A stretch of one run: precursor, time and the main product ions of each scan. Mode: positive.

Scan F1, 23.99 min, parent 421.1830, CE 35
mz;Relative
137.0484;6
165.0123;12
182.9817;100

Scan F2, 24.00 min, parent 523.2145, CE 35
mz;Relative
165.0582;17
183.0089;100
391.2755;34
419.2001;4
425.1663;5

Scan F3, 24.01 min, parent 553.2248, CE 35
mz;Relative
164.9422;13
183.0066;100
184.0484;9
238.9881;4

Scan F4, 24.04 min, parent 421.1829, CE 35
mz;Relative
137.0402;8
165.0387;12
183.0578;100

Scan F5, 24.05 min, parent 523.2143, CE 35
mz;Relative
182.0392;20
183.0375;100
184.1464;96
314.9599;13
380.1572;11
391.0455;25
392.2323;34
448.2567;11
450.3154;14
480.0389;10
485.3843;11
488.3359;12
506.2968;17
507.5441;10

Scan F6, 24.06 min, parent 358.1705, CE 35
mz;Relative
109.9746;4
151.0501;100
258.8185;5
294.9460;24
296.3389;5
312.8409;17
340.3906;23
341.0086;16

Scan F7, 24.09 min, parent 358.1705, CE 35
mz;Relative
109.9045;7
133.1226;4
151.0544;100
258.7251;5
295.0418;22
312.9827;23
339.2801;4
340.1167;3
340.7543;39

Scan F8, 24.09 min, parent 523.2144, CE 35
mz;Relative
165.0130;16
183.2213;100
184.0910;38
278.9232;6
306.3280;5
366.1979;6
390.1335;10
391.1229;6
392.1777;22
406.0663;8
420.8337;11
457.6976;8
477.9019;10
506.2729;7

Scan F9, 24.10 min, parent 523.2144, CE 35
mz;Relative
164.9895;6
183.0580;100
184.0408;8
318.9677;4
345.3071;5
363.2490;5
376.7081;3
391.1157;9
393.2821;11
474.5511;5
479.1378;5
480.1714;4
507.0892;8

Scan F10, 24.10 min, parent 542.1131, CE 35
mz;Relative
233.0518;6
308.0905;10
309.1287;4
319.0424;5
336.0269;85
337.0095;62
412.0333;100
413.1308;20
424.1350;20
523.3966;5
524.3432;18

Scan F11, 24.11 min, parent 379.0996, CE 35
mz;Relative
247.1422;14
261.0449;60
263.2386;4
272.2431;4
278.8865;20
289.1327;12
305.3239;4
306.1190;4
317.0590;5
319.0236;7
319.7460;5
332.9556;8
349.7112;8
361.1623;100

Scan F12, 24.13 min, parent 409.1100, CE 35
mz;Relative
211.1167;16
212.0241;19
247.1972;12
291.0716;100
302.3216;6
305.1030;6
328.2724;9
333.0793;8
334.3236;7
340.7199;9
363.2546;20
373.2345;17
391.1581;89
399.4842;11

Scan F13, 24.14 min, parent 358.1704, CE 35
mz;Relative
151.0417;100
258.8236;7
272.1305;5
294.8226;35
312.7531;22
340.3995;23
341.0461;16

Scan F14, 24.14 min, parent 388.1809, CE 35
mz;Relative
163.0502;14
208.9345;100
218.8897;11
239.0928;4
249.9739;4
284.1076;4
286.1794;4
313.2164;10
324.8745;54
343.1363;4
352.2185;9
358.0818;4
369.8268;44
371.2630;25

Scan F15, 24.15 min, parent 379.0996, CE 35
mz;Relative
136.9781;4
148.8387;5
180.8866;11
199.0644;5
217.2389;7
245.0807;8
247.0396;18
261.0615;62
289.1639;5
317.1187;10
319.0820;7
343.1072;13
361.0099;100
370.1465;15

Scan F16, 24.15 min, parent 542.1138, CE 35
mz;Relative
232.0597;3
233.0363;9
308.1988;11
309.0936;3
319.0872;5
336.0508;96
337.0986;74
412.0656;100
413.0530;28
424.1617;16
523.3004;5
524.3220;17

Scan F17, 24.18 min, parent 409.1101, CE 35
mz;Relative
171.1332;6
211.0901;28
212.1087;12
221.8363;7
247.1299;19
291.0871;56
295.3625;10
313.3826;9
326.9181;10
350.3430;8
364.3314;6
365.7011;7
373.1663;6
391.0583;100

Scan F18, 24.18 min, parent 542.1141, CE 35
mz;Relative
233.1448;5
308.1345;8
309.1032;11
318.1682;5
319.0917;3
335.1554;7
336.0406;92
337.1378;70
394.0288;3
412.0167;100
413.1525;36
424.0648;5
523.3460;3
524.3351;20

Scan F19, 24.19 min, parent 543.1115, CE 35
mz;Relative
233.0695;5
309.0552;8
337.0256;100
338.0579;17
413.0713;87
414.1289;17
525.1966;11
526.2242;3

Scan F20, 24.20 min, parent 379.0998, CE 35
mz;Relative
136.9386;5
149.1457;6
173.1628;7
181.0376;11
217.1112;4
231.0476;11
247.0835;11
261.0496;13
278.9122;8
290.9872;8
335.2604;12
359.1875;4
360.9951;100
369.8937;6

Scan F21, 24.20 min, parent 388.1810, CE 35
mz;Relative
163.2125;6
209.0211;100
230.1247;5
248.3085;6
252.7648;5
315.1649;12
325.0816;72
341.3522;7
356.1857;5
359.3449;5
370.2002;88
371.0370;24
372.7287;6
381.0364;11

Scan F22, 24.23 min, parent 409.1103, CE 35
mz;Relative
211.0440;20
212.1592;23
261.2294;16
270.2493;11
277.0530;19
287.1419;11
291.0282;20
309.0706;15
317.3703;11
321.9884;15
347.1747;23
383.2421;11
390.3074;23
391.1523;100

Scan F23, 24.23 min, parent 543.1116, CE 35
mz;Relative
233.0852;5
309.0441;8
319.0971;4
337.0485;100
338.0540;21
413.0630;99
414.1805;22
525.2317;12
526.1987;4

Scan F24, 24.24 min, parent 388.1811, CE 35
mz;Relative
208.8674;96
248.0257;15
266.9523;15
287.1648;19
288.7140;13
322.7191;40
324.9412;89
334.9692;12
352.2348;17
366.0806;15
369.0943;31
370.4346;100
371.1876;32
376.6980;26

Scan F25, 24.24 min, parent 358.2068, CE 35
mz;Relative
109.9333;5
150.9895;100
208.8292;6
258.7563;7
294.9932;28
312.8228;18
340.3104;17
340.9423;14

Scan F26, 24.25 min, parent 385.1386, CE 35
mz;Relative
205.0650;10
219.0969;6
223.1214;10
229.1399;5
237.1116;5
247.1368;6
265.1408;66
349.2999;20
367.1845;100

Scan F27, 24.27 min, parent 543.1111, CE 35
mz;Relative
233.0932;5
309.1395;8
319.1293;4
337.0468;100
338.1414;28
413.0300;95
414.0706;27
525.2111;12
526.1384;6

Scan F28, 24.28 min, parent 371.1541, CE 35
mz;Relative
133.0260;100
162.9934;30
203.1911;69
209.0957;55
215.1464;100
223.0970;51
238.9482;65
241.0221;76
254.8589;39
325.2371;51
327.2742;60
328.1796;22
353.2858;74
355.1463;51

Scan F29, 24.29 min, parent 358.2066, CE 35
mz;Relative
132.9612;3
151.0341;100
208.8820;4
258.8531;5
294.9413;24
313.1111;16
339.7554;5

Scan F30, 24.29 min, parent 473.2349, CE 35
mz;Relative
209.1403;22
219.2160;7
264.9311;43
305.1472;10
313.2772;16
325.1050;7
329.3701;9
339.3706;47
341.3576;8
357.3394;16
417.4092;10
427.2553;23
441.8441;12
455.3415;100

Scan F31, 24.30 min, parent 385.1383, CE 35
mz;Relative
146.9443;4
205.1183;12
223.0959;8
229.1458;3
236.9781;4
247.0991;7
265.0945;61
331.2348;4
349.2376;18
367.1955;100

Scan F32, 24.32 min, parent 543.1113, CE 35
mz;Relative
233.1210;6
309.1793;10
319.1472;6
336.1595;17
337.0747;100
412.2543;23
413.1060;76
525.2812;11

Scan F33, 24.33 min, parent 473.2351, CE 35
mz;Relative
161.2093;20
203.2525;18
213.0967;25
235.0943;18
265.1369;100
281.0635;21
303.2851;17
325.0728;32
357.3843;22
384.7633;26
425.3324;36
427.1790;39
428.8812;21
455.2841;89

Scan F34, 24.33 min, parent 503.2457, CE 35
mz;Relative
163.1053;5
209.0639;35
238.9501;64
258.9071;5
295.2481;25
301.3076;9
310.7853;4
329.2885;11
341.2122;20
370.8714;100
372.9501;7
467.1309;4
473.5071;4
494.3427;10

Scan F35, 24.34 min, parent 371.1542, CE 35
mz;Relative
133.0087;44
183.0647;20
191.1234;16
203.1771;17
209.0010;48
215.1656;47
237.1187;12
239.2662;39
255.0567;28
313.0569;11
327.1391;32
352.2513;16
353.1873;100
354.9423;27

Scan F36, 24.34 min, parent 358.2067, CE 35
mz;Relative
132.9186;4
151.0241;100
258.9910;4
294.9980;15
312.9486;17
339.9583;3
340.7023;15

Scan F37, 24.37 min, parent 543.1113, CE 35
mz;Relative
233.0548;6
309.1339;12
319.1591;4
336.2144;19
337.0363;100
412.0833;16
413.0714;80
525.1858;12

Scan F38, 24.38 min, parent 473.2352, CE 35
mz;Relative
133.0295;22
225.0951;13
258.8171;34
264.9801;71
272.9477;17
295.2938;12
313.3728;30
333.1443;12
341.0018;36
368.7197;12
404.3114;11
411.2630;13
454.2299;46
455.2478;100

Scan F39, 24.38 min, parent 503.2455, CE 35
mz;Relative
163.0857;12
175.0760;9
177.1644;12
208.8637;34
238.8205;40
340.8792;7
353.1268;9
370.9949;100
382.7889;10
437.3330;7
466.8723;7
484.4288;19
486.1988;11
487.9272;30

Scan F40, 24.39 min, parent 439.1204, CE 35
mz;Relative
235.1629;34
243.1562;12
259.2546;9
305.0564;37
307.2838;50
332.9487;13
350.2402;16
372.0387;10
383.2466;12
385.2670;17
393.2477;40
421.0825;100
429.3030;11
430.9908;12

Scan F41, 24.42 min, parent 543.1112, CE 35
mz;Relative
232.9912;6
309.1836;10
319.1440;5
336.2220;17
337.0563;100
412.0850;16
413.0958;81
525.2831;13

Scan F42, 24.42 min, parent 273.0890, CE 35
mz;Relative
140.0829;14
140.9304;100

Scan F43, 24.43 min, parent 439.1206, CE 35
mz;Relative
219.2267;25
237.0482;46
275.1848;30
289.1277;17
289.9944;22
305.2991;46
307.1780;88
340.1918;26
349.1506;19
393.0628;52
402.9938;23
409.8732;14
417.3824;13
421.1041;100

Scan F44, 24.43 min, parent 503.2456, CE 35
mz;Relative
209.0375;20
238.8948;40
273.2843;22
341.0600;16
370.9732;100
396.7950;12
405.1142;11
421.6862;14
459.3561;12
485.0272;93
485.6757;13

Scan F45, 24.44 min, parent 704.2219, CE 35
mz;Relative
219.0543;49
329.1408;15
346.1125;9
347.1490;41
365.0471;100
374.9961;11
451.0677;36
520.9980;18
613.7476;11
614.6755;11
650.6377;9
686.1906;15
692.4506;35
695.2556;17

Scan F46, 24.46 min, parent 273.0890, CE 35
mz;Relative
140.1048;16
140.9181;100

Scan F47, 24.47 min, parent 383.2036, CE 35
mz;Relative
132.9411;100
181.0282;4
221.0558;5
235.0102;13
253.0869;65
337.1494;3
365.1563;19

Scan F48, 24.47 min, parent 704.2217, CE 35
mz;Relative
219.0604;31
287.2138;3
329.0267;3
347.0651;23
365.0282;100
414.9800;11
443.2559;6
450.9781;7
484.9601;4
510.7736;9
520.9105;16
570.7956;6
660.2026;3
668.4694;4

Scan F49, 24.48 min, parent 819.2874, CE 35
mz;Relative
346.9624;46
364.9477;100
375.1641;23
437.3068;84
563.4574;35
800.2287;50
801.3606;94

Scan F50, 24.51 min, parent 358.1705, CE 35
mz;Relative
150.9726;100
161.0151;8
162.0661;4
177.0114;7
178.0071;4
195.0534;7
196.0883;6
258.8380;5
294.8463;16
312.9286;16
340.6748;22

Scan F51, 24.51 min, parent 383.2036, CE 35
mz;Relative
132.9602;100
202.9311;6
250.1482;4
253.1278;36
337.1510;6
365.0604;10

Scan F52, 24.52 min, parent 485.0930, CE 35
mz;Relative
337.1192;4
355.2043;100
467.1965;10

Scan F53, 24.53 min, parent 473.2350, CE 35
mz;Relative
163.2095;29
259.2146;91
266.3354;60
295.9588;50
313.1045;50
324.7290;36
374.0677;77
391.4452;54
415.7175;36
428.4069;100
431.2679;40
456.3556;83

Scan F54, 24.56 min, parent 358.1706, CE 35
mz;Relative
132.9872;5
151.0646;100
160.9732;11
162.1648;3
176.9839;7
178.0007;5
195.0056;10
196.0654;4
259.0528;4
295.0381;17
313.0875;20
339.3981;5

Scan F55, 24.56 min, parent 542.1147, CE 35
mz;Relative
231.9448;5
233.0422;6
308.1647;11
309.0756;6
318.0967;3
336.0325;100
337.1263;59
412.0068;97
413.0892;23
523.2612;5
524.3069;20

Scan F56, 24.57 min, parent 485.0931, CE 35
mz;Relative
337.1238;3
354.0209;3
355.1000;100
467.2162;8

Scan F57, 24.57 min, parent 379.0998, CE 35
mz;Relative
180.1283;8
181.0193;83
214.8812;8
245.0601;8
246.8887;14
265.1326;25
302.7635;7
319.1534;18
333.0651;13
335.0152;24
356.9781;8
361.1165;100
362.1210;7
370.1441;7

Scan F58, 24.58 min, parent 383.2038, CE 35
mz;Relative
132.9943;100
180.8724;3
203.0781;5
235.0830;8
253.1222;16
307.1517;4
342.1135;3
365.2444;13

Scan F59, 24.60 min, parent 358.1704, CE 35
mz;Relative
132.9654;4
150.9973;100
161.0885;5
162.0265;4
195.1214;5
258.9371;3
294.8712;20
313.1007;14
339.7047;4
340.6874;18

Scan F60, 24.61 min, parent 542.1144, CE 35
mz;Relative
232.0435;4
233.0197;5
308.0709;11
309.0331;5
335.3293;9
336.0700;97
337.1229;57
410.9830;11
412.0733;100
413.1566;23
523.2673;5
524.2854;18

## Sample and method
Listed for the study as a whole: Petroselinum crispum, blank sample
Acquired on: LTQ-FT (Thermo Fisher Scientific)
Run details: cultivar: Paramount; treatment: cultivation shelf grown, 15N labeled; tissue: shoot; organism: Petroselinum crispum
Dataset: LC-MS analysis of parsley
Accession: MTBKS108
